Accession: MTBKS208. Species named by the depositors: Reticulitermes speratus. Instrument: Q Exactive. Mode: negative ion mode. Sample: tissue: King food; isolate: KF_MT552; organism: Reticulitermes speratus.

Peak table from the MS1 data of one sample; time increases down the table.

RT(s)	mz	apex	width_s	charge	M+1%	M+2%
1201	250.9818	9.9e4	23	-	-	-
1201	247.9827	9.3e4	12	-	-	-
1201	320.8646	8.5e4	10	-	-	-
1201	309.8566	8.2e4	169	1	9	-
1201	366.8699	7.7e4	20	-	-	-
1201	236.9296	7.6e4	8	-	-	-
1201	232.9309	7.3e4	8	-	-	-
1201	239.9491	6.3e4	169	-	-	-
1201	306.8593	6.2e4	8	-	-	-
1227	299.0022	6.8e4	245	-	-	-
1229	348.8597	1.3e5	7	-	-	-
1229	500.7855	8.6e4	13	-	-	-
1229	469.7821	8.3e4	11	-	-	-
1239	469.7819	6.2e4	16	-	-	-
1248	477.3442	1.2e5	8	1	30	-
1262	299.2594	8.1e4	11	1	18	-
1288	442.1673	8.3e4	10	1	34	-
1290	255.2329	8.4e4	13	1	18	-
1298	477.3440	1.6e6	12	1	25	5
1298	467.3152	1.4e5	17	1	32	37
1298	530.2557	1.2e5	15	1	31	-
1298	494.3346	9.4e4	18	1	32	-
1300	576.2617	6.6e4	10	-	-	-
1302	469.7817	5.6e6	8	-	-	-
1302	511.7928	4.9e6	9	1	21	-
1302	500.7852	4.7e6	9	-	-	-
1302	539.7878	2.4e6	13	-	-	-
1302	352.8539	2.4e6	9	1	7	-
1302	249.9781	2.1e6	11	-	-	-
1302	235.9258	2.0e6	11	1	5	4
1302	465.7874	1.4e6	17	-	-	-
1302	348.8595	8.3e5	9	-	-	-
1302	509.7982	7.6e5	12	-	-	-
1302	231.9313	7.2e5	11	-	-	-
1302	507.7980	5.8e5	9	-	-	-
1302	366.9058	5.4e5	9	1	11	-
1302	309.8568	3.6e5	9	-	-	-
1302	350.8581	3.3e5	11	-	-	-
1302	362.8758	3.2e5	13	-	-	-
1302	390.8706	3.1e5	9	-	-	-
